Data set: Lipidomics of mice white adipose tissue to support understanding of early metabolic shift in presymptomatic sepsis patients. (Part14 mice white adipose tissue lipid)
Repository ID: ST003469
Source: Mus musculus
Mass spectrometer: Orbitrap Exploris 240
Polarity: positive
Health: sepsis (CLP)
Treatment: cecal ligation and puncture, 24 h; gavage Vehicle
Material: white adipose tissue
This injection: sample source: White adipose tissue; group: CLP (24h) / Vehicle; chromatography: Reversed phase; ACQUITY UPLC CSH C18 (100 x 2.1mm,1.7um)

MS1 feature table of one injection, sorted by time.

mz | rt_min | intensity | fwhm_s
476.277 | 0.98 | 7.7e5 | 4
310.310 | 0.98 | 7.0e5 | 3
408.251 | 0.99 | 2.3e6 | 4
762.557 | 0.99 | 1.6e6 | 5
506.324 | 0.99 | 1.1e6 | 4
503.114 | 0.99 | 1.0e6 | 5
372.311 | 0.99 | 7.3e5 | 5
325.235 | 1.00 | 5.6e6 | 4
718.531 | 1.00 | 2.0e6 | 5
468.308 | 1.00 | 1.7e6 | 3
396.332 | 1.00 | 1.5e6 | 9
211.206 | 1.00 | 9.0e5 | 9
425.775 | 1.00 | 7.1e5 | 6
674.505 | 1.02 | 2.6e6 | 5
442.295 | 1.02 | 1.9e6 | 3
369.206 | 1.02 | 8.2e5 | 3
630.479 | 1.03 | 3.1e6 | 5
850.542 | 1.03 | 1.8e6 | 7
526.293 | 1.04 | 6.3e6 | 4
416.337 | 1.04 | 1.5e6 | 3
586.453 | 1.05 | 3.3e6 | 5
360.311 | 1.05 | 1.3e6 | 12
355.203 | 1.05 | 9.4e5 | 3
452.277 | 1.05 | 8.9e5 | 5
542.426 | 1.07 | 2.9e6 | 5
268.263 | 1.07 | 1.7e6 | 3
286.274 | 1.07 | 7.5e5 | 4
434.170 | 1.08 | 6.6e6 | 3
546.356 | 1.08 | 6.2e6 | 3
298.082 | 1.08 | 5.5e6 | 3
411.094 | 1.08 | 3.9e6 | 4
281.051 | 1.08 | 3.6e6 | 4
427.068 | 1.08 | 3.4e6 | 4
225.043 | 1.08 | 3.2e6 | 3
299.078 | 1.08 | 3.2e6 | 4
224.062 | 1.08 | 2.4e6 | 3
300.061 | 1.08 | 2.3e6 | 3
355.070 | 1.08 | 1.8e6 | 4
225.060 | 1.08 | 1.7e6 | 3
301.058 | 1.08 | 1.3e6 | 4
554.288 | 1.08 | 1.1e6 | 3
227.022 | 1.08 | 8.9e5 | 4
248.059 | 1.08 | 7.3e5 | 4
282.050 | 1.08 | 7.2e5 | 3
502.293 | 1.09 | 6.8e6 | 3
337.235 | 1.09 | 3.8e6 | 6
498.400 | 1.09 | 3.0e6 | 5
315.253 | 1.09 | 2.7e6 | 5
448.342 | 1.09 | 2.1e6 | 4
497.304 | 1.09 | 1.2e6 | 3
519.286 | 1.09 | 1.2e6 | 3
367.241 | 1.09 | 1.0e6 | 3
572.335 | 1.09 | 9.3e5 | 4
620.358 | 1.10 | 1.5e6 | 3
335.279 | 1.10 | 1.4e6 | 3
564.296 | 1.10 | 1.4e6 | 3
476.337 | 1.10 | 7.9e5 | 5
403.248 | 1.10 | 7.3e5 | 5
452.314 | 1.11 | 4.4e6 | 4
454.374 | 1.11 | 2.9e6 | 5
732.547 | 1.11 | 8.2e5 | 5
316.321 | 1.11 | 7.6e5 | 8
424.342 | 1.13 | 8.2e5 | 4
410.348 | 1.14 | 2.0e6 | 5
688.521 | 1.14 | 9.2e5 | 5
339.251 | 1.14 | 7.7e5 | 7
291.253 | 1.14 | 7.7e5 | 4
508.340 | 1.15 | 1.4e6 | 9
530.288 | 1.15 | 1.2e6 | 4
482.324 | 1.16 | 4.5e6 | 4
349.295 | 1.16 | 1.3e6 | 5
644.495 | 1.16 | 9.9e5 | 6
366.321 | 1.16 | 7.2e5 | 5
410.267 | 1.17 | 2.8e6 | 3
351.251 | 1.17 | 1.6e6 | 5
355.284 | 1.17 | 1.2e6 | 7
374.327 | 1.17 | 9.8e5 | 6
395.277 | 1.17 | 7.6e5 | 6
318.300 | 1.18 | 5.6e6 | 3
570.356 | 1.18 | 1.4e6 | 4
478.293 | 1.18 | 1.2e6 | 7
478.329 | 1.18 | 1.2e6 | 5
600.468 | 1.18 | 9.9e5 | 6
305.269 | 1.19 | 8.1e5 | 4
556.442 | 1.21 | 1.0e6 | 6
356.389 | 1.22 | 3.8e6 | 3
357.261 | 1.22 | 1.4e6 | 3
335.279 | 1.22 | 1.2e6 | 4
512.416 | 1.22 | 1.0e6 | 6
436.282 | 1.25 | 7.4e5 | 5
468.389 | 1.26 | 8.9e5 | 6
329.269 | 1.27 | 8.6e5 | 3
414.321 | 1.28 | 9.1e5 | 5
284.331 | 1.29 | 9.7e5 | 3
466.329 | 1.29 | 8.5e5 | 5
424.363 | 1.29 | 7.4e5 | 7
548.386 | 1.30 | 1.0e6 | 5
572.371 | 1.31 | 1.8e6 | 7
370.295 | 1.31 | 1.7e6 | 4
298.347 | 1.32 | 1.6e6 | 3
361.295 | 1.33 | 1.3e6 | 5
406.353 | 1.33 | 9.7e5 | 4
524.334 | 1.33 | 7.6e5 | 3
383.277 | 1.35 | 4.6e6 | 4
544.337 | 1.35 | 1.7e6 | 4
634.291 | 1.35 | 1.5e6 | 4
991.672 | 1.35 | 8.1e5 | 3
399.251 | 1.35 | 7.3e5 | 4
534.295 | 1.36 | 1.8e6 | 3
580.292 | 1.36 | 1.0e6 | 4
284.295 | 1.36 | 7.2e5 | 4
530.324 | 1.38 | 1.3e6 | 4
286.310 | 1.38 | 7.5e5 | 4
408.323 | 1.38 | 7.1e5 | 7
298.274 | 1.39 | 2.2e6 | 3
449.079 | 1.39 | 9.5e5 | 3
426.358 | 1.40 | 3.7e6 | 5
444.368 | 1.40 | 3.0e6 | 5
550.350 | 1.40 | 1.8e6 | 4
480.308 | 1.41 | 5.3e6 | 4
270.316 | 1.41 | 1.1e6 | 4
454.293 | 1.42 | 5.9e6 | 4
522.204 | 1.42 | 5.5e6 | 4
227.022 | 1.42 | 1.8e6 | 4
248.059 | 1.42 | 1.7e6 | 4
528.392 | 1.42 | 1.6e6 | 3
375.095 | 1.42 | 1.0e6 | 3
495.174 | 1.42 | 9.7e5 | 3
355.070 | 1.43 | 6.6e6 | 4
299.078 | 1.43 | 6.5e6 | 4
281.051 | 1.43 | 6.3e6 | 4
202.078 | 1.43 | 5.8e6 | 4
224.062 | 1.43 | 5.1e6 | 4
225.043 | 1.43 | 4.9e6 | 4
300.061 | 1.43 | 4.3e6 | 4
225.060 | 1.43 | 4.1e6 | 4
467.125 | 1.43 | 2.8e6 | 4
301.058 | 1.43 | 2.7e6 | 4
256.300 | 1.43 | 2.6e6 | 4
429.089 | 1.43 | 2.2e6 | 4
494.173 | 1.43 | 1.6e6 | 4
342.337 | 1.43 | 1.5e6 | 4
203.086 | 1.43 | 1.4e6 | 4
207.033 | 1.43 | 1.3e6 | 3
282.050 | 1.43 | 1.2e6 | 4
449.115 | 1.43 | 1.1e6 | 4
226.042 | 1.43 | 9.0e5 | 3
468.389 | 1.43 | 8.8e5 | 4
482.405 | 1.43 | 7.6e5 | 9
283.048 | 1.43 | 7.4e5 | 4
341.108 | 1.43 | 7.0e5 | 4
531.274 | 1.44 | 6.8e6 | 4
548.301 | 1.44 | 3.1e6 | 4
576.332 | 1.44 | 1.7e6 | 3
399.310 | 1.45 | 9.2e5 | 5
439.303 | 1.45 | 7.4e5 | 4
285.242 | 1.47 | 8.6e5 | 4
253.216 | 1.47 | 7.1e5 | 4
487.352 | 1.48 | 1.0e6 | 4
508.303 | 1.50 | 8.7e5 | 4
286.310 | 1.51 | 1.7e6 | 4
368.352 | 1.51 | 8.7e5 | 3
480.345 | 1.52 | 5.4e6 | 5
523.097 | 1.52 | 1.0e6 | 4
324.290 | 1.52 | 7.0e5 | 3
412.379 | 1.55 | 1.0e6 | 4
414.358 | 1.56 | 9.6e5 | 9
654.332 | 1.57 | 4.4e6 | 3
710.395 | 1.57 | 2.5e6 | 3
682.363 | 1.57 | 1.7e6 | 3
637.305 | 1.57 | 1.3e6 | 3
510.355 | 1.60 | 2.2e6 | 5
438.298 | 1.62 | 4.6e6 | 5
299.258 | 1.63 | 2.3e6 | 9
239.237 | 1.63 | 1.8e6 | 3
321.240 | 1.64 | 9.5e5 | 7
532.421 | 1.67 | 9.9e5 | 4
504.390 | 1.67 | 9.1e5 | 5
441.321 | 1.67 | 8.9e5 | 5
481.314 | 1.67 | 7.0e5 | 4
458.384 | 1.70 | 3.2e6 | 3
486.415 | 1.70 | 2.9e6 | 4
435.308 | 1.70 | 1.8e6 | 4
413.326 | 1.70 | 1.2e6 | 4
472.400 | 1.70 | 1.1e6 | 4
462.313 | 1.75 | 1.4e6 | 4
355.282 | 1.75 | 7.5e5 | 3
562.387 | 1.81 | 1.6e6 | 4
382.368 | 1.83 | 3.2e6 | 4
313.274 | 1.84 | 7.8e5 | 10
523.097 | 1.89 | 1.3e6 | 4
524.098 | 1.89 | 7.2e5 | 3
380.331 | 1.92 | 1.9e6 | 5
427.303 | 1.92 | 1.3e6 | 3
387.311 | 1.92 | 8.8e5 | 4
454.389 | 1.94 | 1.0e6 | 5
314.342 | 1.95 | 8.1e5 | 4
326.305 | 1.96 | 1.5e6 | 5
472.399 | 1.98 | 1.1e6 | 7
490.316 | 1.98 | 9.3e5 | 5
